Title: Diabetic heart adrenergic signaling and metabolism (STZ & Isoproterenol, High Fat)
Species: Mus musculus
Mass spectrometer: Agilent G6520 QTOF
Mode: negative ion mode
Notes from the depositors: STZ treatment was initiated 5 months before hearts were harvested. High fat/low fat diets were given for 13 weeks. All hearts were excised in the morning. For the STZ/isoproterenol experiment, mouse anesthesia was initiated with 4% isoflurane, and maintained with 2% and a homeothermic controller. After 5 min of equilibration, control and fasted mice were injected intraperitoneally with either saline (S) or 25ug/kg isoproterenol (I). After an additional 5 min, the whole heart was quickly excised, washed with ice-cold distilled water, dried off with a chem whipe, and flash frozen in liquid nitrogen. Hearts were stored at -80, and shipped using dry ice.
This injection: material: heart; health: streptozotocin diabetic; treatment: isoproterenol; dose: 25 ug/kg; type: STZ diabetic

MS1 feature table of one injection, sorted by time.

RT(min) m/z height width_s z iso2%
9.76 525.290 9.3e2 17 - -
9.76 286.962 8.1e2 17 - -
9.76 465.119 8.1e2 19 - -
9.76 441.892 8.0e2 26 - -
9.78 269.958 1.6e3 24 - -
9.78 393.887 1.5e3 19 - -
9.78 222.927 1.3e3 34 - -
9.78 546.269 1.2e3 18 - -
9.78 314.028 1.1e3 5 - -
9.78 247.039 1.0e3 27 - -
9.78 458.818 9.9e2 24 - -
9.78 261.126 9.7e2 19 - -
9.78 204.908 8.8e2 21 - -
9.78 134.968 8.7e2 22 - -
9.78 804.538 8.5e2 64 - -
9.80 164.974 1.8e3 30 - -
9.80 344.842 1.5e3 29 - -
9.80 345.881 1.5e3 31 - -
9.80 635.196 1.4e3 81 - -
9.80 410.813 1.3e3 27 - -
9.80 249.037 1.1e3 16 - -
9.80 453.849 8.0e2 8 - -
9.81 524.287 3.1e3 16 - -
9.81 621.289 9.1e2 42 - -
9.81 362.806 8.5e2 13 - -
9.83 286.884 3.1e3 28 - -
9.83 352.854 2.4e3 26 - -
9.83 181.002 1.9e3 25 - -
9.83 346.840 9.3e2 21 - -
9.85 176.979 2.9e3 42 - -
9.85 246.973 2.2e3 37 - -
9.85 182.919 1.5e3 21 - -
9.85 334.889 1.5e3 25 - -
9.85 395.890 1.2e3 14 - -
9.85 991.956 9.6e2 15 - -
9.85 637.194 8.3e2 78 - -
9.85 231.054 7.8e2 4 - -
9.86 968.533 1.8e3 45 1 -
9.86 392.848 1.3e3 21 - -
9.86 288.882 1.2e3 18 - -
9.86 354.852 9.8e2 23 - -
9.86 544.256 9.0e2 22 - -
9.86 412.810 9.0e2 16 - -
9.86 599.219 8.1e2 24 - -
9.86 303.225 7.9e2 30 - -
9.88 116.965 3.7e3 55 - -
9.88 162.956 2.3e3 29 - -
9.88 166.006 1.7e3 22 - -
9.88 289.925 1.6e3 27 - -
9.88 347.883 1.2e3 16 - -
9.88 251.026 1.1e3 15 - -
9.88 337.938 8.1e2 10 - -
9.90 294.896 3.1e3 25 - -
9.90 231.976 1.6e3 19 - -
9.90 400.858 1.5e3 21 - -
9.90 186.033 1.2e3 13 - -
9.90 82.025 1.0e3 21 - -
9.93 180.922 3.5e3 35 - -
9.93 393.890 9.7e2 10 - -
9.95 161.989 2.2e3 21 - -
9.95 301.051 1.1e3 17 - -
9.95 271.973 9.9e2 9 - -
9.95 177.037 8.8e2 14 - -
9.95 829.487 8.6e2 29 - -
9.96 240.876 2.3e3 30 - -
9.96 74.023 1.6e3 25 - -
9.96 269.965 1.4e3 9 - -
9.96 385.874 1.1e3 28 - -
9.96 284.260 9.5e2 73 - -
9.98 238.879 2.4e3 37 - -
9.98 248.889 2.0e3 32 - -
9.98 181.002 1.6e3 18 - -
9.98 306.847 1.5e3 30 - -
9.98 258.984 1.4e3 14 - -
9.98 282.002 1.1e3 11 - -
10.00 270.937 1.2e3 29 - -
10.01 304.850 2.2e3 33 - -
10.01 210.982 1.2e3 22 - -
10.01 190.998 1.1e3 23 - -
10.01 260.841 9.7e2 10 - -
10.01 387.877 9.7e2 10 - -
10.01 133.046 9.1e2 16 - -
10.01 216.033 7.9e2 21 - -
10.01 402.805 7.8e2 16 - -
10.03 113.033 3.5e3 21 - -
10.03 296.839 9.2e2 25 - -
10.03 711.924 8.4e2 38 - -
10.05 895.572 2.0e3 78 - -
10.05 364.807 9.0e2 28 - -
10.06 298.835 8.6e2 19 - -
10.06 520.257 7.9e2 9 - -
10.08 256.845 3.4e3 22 - -
10.08 316.799 1.2e3 21 - -
10.08 142.016 9.1e2 24 - -
10.08 268.939 7.8e2 9 - -
10.10 198.887 3.5e3 36 - -
10.10 189.000 3.1e3 21 - -
10.10 200.884 2.3e3 25 - -
10.10 912.550 1.1e3 32 - -
10.10 177.040 8.4e2 8 - -
10.10 1185.710 8.3e2 33 1 -
10.11 258.842 3.2e3 24 - -
10.11 233.997 1.3e3 20 - -
10.13 214.029 1.9e3 10 - -
10.15 152.934 9.8e2 41 - -
10.15 946.492 9.0e2 75 - -
10.16 114.017 2.2e3 28 - -
10.16 889.548 8.2e2 31 - -
10.18 155.061 3.3e3 36 - -
10.18 252.826 9.8e2 18 - -
10.20 110.070 2.0e3 26 - -
10.20 248.965 1.4e3 48 - -
10.20 314.803 1.2e3 16 - -
10.20 260.839 1.2e3 14 - -
10.20 519.099 1.1e3 58 1 58
10.20 1003.454 9.9e2 29 - -
10.20 132.045 8.6e2 8 - -
10.21 250.829 1.8e3 30 - -
10.21 136.889 1.6e3 30 - -
10.21 248.831 1.6e3 13 - -
10.21 357.834 1.1e3 9 - -
10.23 943.491 3.4e3 75 - -
10.25 742.524 2.8e3 196 - -
10.25 750.522 1.0e3 27 - -
10.25 747.486 9.4e2 67 - -
10.26 421.217 2.5e3 32 1 -
10.26 214.032 2.4e3 8 - -
10.26 132.916 1.2e3 30 - -
10.26 217.027 9.3e2 13 - -
10.26 749.499 7.8e2 7 - -
10.28 235.034 2.7e3 15 - -
10.28 248.833 1.3e3 20 - -
10.28 1001.450 1.0e3 36 - -
10.28 355.834 9.6e2 24 - -
10.28 197.801 9.4e2 6 - -
10.28 194.900 8.8e2 13 - -
10.30 182.004 2.6e3 13 - -
10.30 743.527 1.5e3 160 - -
10.30 360.117 1.0e3 9 - -
10.30 154.169 9.8e2 14 - -
10.30 749.510 8.7e2 8 - -
10.31 295.077 3.4e3 9 1 -
10.31 325.027 1.4e3 22 - -
10.33 944.494 2.0e3 77 1 -
10.33 154.877 1.6e3 20 - -
10.33 345.081 1.1e3 24 - -
10.33 96.920 1.0e3 18 - -
10.33 152.929 8.7e2 13 - -
10.33 211.089 8.1e2 6 - -
10.33 415.789 7.9e2 18 - -
10.33 1002.453 7.8e2 28 - -
10.36 984.458 8.9e2 16 - -
10.38 134.893 4.0e3 31 - -
10.38 863.542 2.0e3 31 - -
10.38 959.955 1.7e3 210 - -
10.38 274.050 1.4e3 10 - -
10.38 135.027 1.4e3 12 - -
10.38 209.020 1.2e3 10 - -
10.38 562.580 1.2e3 16 - -
10.38 126.002 1.0e3 24 - -
10.38 210.928 9.6e2 14 - -
10.38 804.541 8.2e2 29 - -
10.39 926.504 2.6e3 20 - -
10.39 443.122 2.4e3 24 1 -
10.39 442.126 1.6e3 26 - -
10.39 502.623 1.5e3 16 - -
10.39 318.106 1.5e3 11 - -
10.39 929.506 1.2e3 25 - -
10.39 357.830 1.2e3 23 - -
10.39 789.509 1.0e3 23 - -
10.39 386.707 9.5e2 15 - -
10.39 285.096 8.0e2 8 - -
10.41 247.037 3.0e3 18 - -
10.41 914.453 2.6e3 36 1 58
10.41 247.112 1.8e3 11 - -
10.41 560.580 1.4e3 15 - -
10.41 249.035 1.3e3 15 - -
10.41 986.461 1.1e3 20 - -
10.41 345.086 1.0e3 9 - -
10.41 330.914 9.3e2 9 - -
10.41 330.748 9.2e2 14 - -
10.41 139.012 8.5e2 8 - -
10.43 215.029 2.5e3 17 - -
10.43 326.752 2.4e3 13 - -
10.43 210.837 1.8e3 16 - -
10.43 328.750 1.7e3 14 - -
10.43 312.902 1.6e3 11 1 44
10.43 442.668 1.5e3 15 - -
10.43 818.551 1.4e3 215 1 -
10.43 336.088 1.3e3 9 - -
10.43 232.919 1.3e3 19 - -
10.43 212.834 9.7e2 15 - -
10.43 558.584 9.5e2 14 - -
10.43 991.935 9.4e2 58 - -
10.43 271.998 9.0e2 13 - -
10.43 384.711 8.2e2 15 - -
10.44 152.880 4.1e3 23 - -
10.44 258.915 3.3e3 11 1 -
10.44 928.504 2.2e3 19 - -
10.44 272.789 1.9e3 16 - -
10.44 316.144 1.6e3 8 - -
10.44 444.665 1.6e3 16 - -
10.44 500.627 1.4e3 18 - -
10.44 504.621 1.4e3 9 - -
10.44 208.840 1.3e3 17 - -
10.44 927.507 1.3e3 24 - -
10.44 446.661 1.2e3 15 - -
10.44 198.951 1.1e3 15 - -
10.44 564.576 9.3e2 14 - -
10.44 196.031 9.1e2 6 - -
10.44 305.090 9.0e2 9 - -
10.44 297.053 8.0e2 5 - -
10.46 150.883 4.0e3 24 - -
10.46 195.040 2.5e3 16 - -
10.46 186.108 2.2e3 6 - -
10.46 208.930 2.2e3 14 - -
10.46 160.058 2.0e3 7 - -
10.46 253.044 1.2e3 6 - -
10.46 367.235 1.1e3 21 - -
10.46 974.411 1.1e3 28 - -
10.46 972.411 1.0e3 33 - -
10.46 164.033 9.4e2 11 - -
10.46 217.025 8.5e2 14 - -
10.46 820.453 7.9e2 21 - -
10.48 395.092 1.4e3 12 - -
10.48 202.104 9.7e2 6 - -
10.48 701.179 9.5e2 9 - -
10.48 144.044 8.0e2 6 - -
10.49 254.031 1.4e3 7 - -
10.49 469.091 1.3e3 16 - -
10.51 270.970 3.1e3 6 - -
10.51 269.973 1.1e3 8 - -
10.53 983.547 4.1e3 5 - -
10.53 258.842 3.1e3 25 - -
10.53 256.846 2.9e3 31 - -
10.53 982.546 1.2e3 5 - -
10.53 260.839 9.2e2 19 - -
10.53 314.802 9.0e2 17 - -
10.53 890.526 8.6e2 44 - -
10.54 176.979 1.9e3 12 - -
10.54 233.999 9.0e2 7 - -
10.54 198.959 8.7e2 8 - -
10.54 896.550 8.2e2 8 - -
10.54 422.761 8.0e2 4 - -
10.56 180.923 3.7e3 41 - -
10.56 200.885 2.0e3 37 - -
10.56 240.877 1.9e3 29 - -
10.56 362.810 1.2e3 23 - -
10.56 164.973 1.2e3 13 - -
10.56 503.164 1.1e3 8 - -
10.56 204.965 1.0e3 5 - -
10.56 470.768 8.0e2 25 - -
10.56 205.008 8.0e2 12 - -
10.58 344.843 1.6e3 25 - -
10.58 181.002 1.2e3 10 - -
10.58 167.040 1.1e3 8 - -
10.59 286.886 2.4e3 30 - -
10.59 304.851 2.3e3 34 - -
10.59 248.889 1.9e3 31 - -
10.59 294.898 1.9e3 28 - -
10.59 306.848 1.6e3 34 - -
10.59 162.957 1.5e3 40 - -
10.59 232.995 1.2e3 13 - -
10.59 412.811 1.1e3 12 - -
10.59 764.498 8.6e2 50 - -
10.59 233.038 8.3e2 8 - -
10.61 228.927 3.1e3 32 - -
10.61 238.880 2.6e3 32 - -
10.61 410.812 1.4e3 19 - -
10.61 458.816 9.9e2 10 - -
10.61 334.888 9.7e2 29 - -
10.61 346.839 9.7e2 30 - -
10.61 155.062 9.4e2 5 - -
10.63 248.966 1.2e3 129 - -
10.63 288.882 9.7e2 26 - -
10.63 296.838 9.4e2 14 - -
10.63 169.003 8.5e2 13 - -
10.64 198.888 3.2e3 35 - -
10.64 216.968 2.8e3 8 - -
10.64 352.855 2.0e3 26 - -
10.64 244.996 1.7e3 9 - -
10.64 182.920 1.2e3 37 - -
10.64 271.999 1.1e3 10 - -
10.64 214.951 1.0e3 12 - -
10.64 236.021 1.0e3 14 - -
10.64 256.957 9.2e2 14 - -
10.64 72.992 8.9e2 13 - -
10.64 274.921 8.8e2 14 - -
10.66 150.995 3.1e3 13 - -
10.66 857.498 3.0e3 94 - -
10.66 168.961 2.1e3 12 - -
10.66 144.965 1.3e3 8 - -
10.66 417.110 9.5e2 11 - -
10.68 214.043 3.9e3 28 - -
10.68 190.989 1.8e3 14 - -
10.68 172.018 1.3e3 13 - -
10.68 206.990 1.2e3 13 - -
10.68 404.799 8.1e2 16 - -
10.69 129.015 3.7e3 23 - -
10.69 293.027 3.3e3 8 1 -
10.69 208.955 2.0e3 9 - -
10.69 143.049 1.7e3 15 - -
10.71 280.974 8.3e2 17 - -
10.71 233.036 8.0e2 9 - -
10.73 222.006 1.7e3 9 - -
10.74 364.805 1.1e3 29 - -
10.74 166.947 1.0e3 7 - -
10.74 185.040 9.1e2 11 - -
10.74 268.081 8.9e2 16 - -
10.74 170.958 8.6e2 11 - -
10.76 125.017 1.1e3 8 - -
10.76 1024.020 1.1e3 10 - -
10.76 402.802 8.5e2 18 - -
10.78 270.970 1.8e3 10 - -
10.78 288.979 1.0e3 24 - -
10.79 279.063 3.7e3 7 - -
10.79 383.107 3.1e3 19 1 -
10.79 278.067 9.8e2 6 - -
10.79 392.847 8.7e2 20 - -
10.81 287.052 3.3e3 10 - -
10.81 137.032 1.7e3 9 - -
10.81 286.058 9.8e2 6 - -
10.81 412.807 7.9e2 10 - -
10.83 204.965 1.1e3 32 - -
10.83 967.518 9.5e2 13 - -
10.84 302.051 1.3e3 10 - -
10.84 164.975 1.3e3 45 - -
10.84 167.037 9.9e2 6 - -
10.86 174.014 2.7e3 9 - -
10.86 99.006 1.3e3 7 - -
10.86 410.815 9.7e2 24 - -
10.88 190.043 2.1e3 16 - -
10.88 837.520 1.6e3 102 1 -
10.88 327.226 7.9e2 15 - -
10.89 116.963 3.0e3 8 - -
10.89 302.129 2.6e3 10 1 -
10.89 134.044 1.2e3 21 - -
10.89 858.503 1.1e3 82 - -
10.89 181.002 1.1e3 26 - -
10.91 160.058 1.7e3 10 - -
10.91 126.013 1.1e3 5 - -
10.91 776.537 8.6e2 93 - -
10.93 878.571 1.2e3 13 1 -
10.93 130.084 9.8e2 18 - -
10.96 216.081 1.3e3 6 - -
10.96 167.041 7.9e2 26 - -
10.98 176.980 1.8e3 54 - -
10.98 198.956 1.0e3 39 - -
10.98 144.027 9.6e2 11 - -
10.98 284.264 8.1e2 9 - -
10.99 451.171 2.1e3 11 - -
10.99 315.118 1.3e3 10 - -
10.99 116.032 9.9e2 17 - -
11.01 256.071 2.9e3 12 - -
11.01 225.088 2.1e3 10 - -
11.01 400.047 2.0e3 13 1 -
11.01 262.063 1.9e3 11 - -
11.01 300.032 1.8e3 11 - -
11.01 679.263 1.6e3 8 1 -
11.01 373.120 1.3e3 11 1 -
11.01 320.020 1.3e3 8 - -
11.01 609.126 1.2e3 6 1 -
11.01 355.996 1.1e3 10 - -
11.01 227.091 9.9e2 8 - -
11.02 300.099 3.7e3 9 - -
11.02 298.037 3.4e3 10 - -
11.02 334.014 2.0e3 6 - -
11.02 336.009 1.9e3 9 - -
11.02 459.189 1.3e3 7 - -
11.02 172.075 1.2e3 11 - -
11.02 609.132 1.1e3 8 1 -
11.02 896.557 1.0e3 15 - -
11.02 678.268 9.0e2 7 - -
11.02 200.059 8.1e2 10 - -
11.04 304.061 2.5e3 13 1 -
11.04 558.354 1.7e3 15 - -
11.04 632.242 1.6e3 11 1 -
11.04 138.014 1.1e3 10 - -
11.04 297.068 1.0e3 15 - -
11.04 516.142 8.6e2 15 - -
11.04 303.066 7.8e2 11 - -
11.06 439.164 2.6e3 13 1 -
11.06 536.196 1.0e3 9 - -
11.09 243.061 4.0e3 6 - -
11.09 239.109 3.8e3 18 - -
11.09 331.088 1.1e3 11 - -
11.11 217.112 2.2e3 9 - -
11.11 807.975 1.7e3 494 - -
11.12 317.093 9.0e2 6 - -
11.14 367.061 8.0e2 8 - -
11.16 413.080 1.0e3 9 - -
11.17 185.990 2.6e3 9 - -
11.17 255.975 8.0e2 10 - -
11.17 915.455 7.9e2 18 - -
11.17 187.988 7.8e2 10 - -
11.19 207.972 1.4e3 9 - -
11.21 1159.969 7.9e2 303 - -
11.22 895.575 3.3e3 171 - -
11.22 111.015 1.2e3 13 - -
11.24 468.095 1.5e3 32 - -
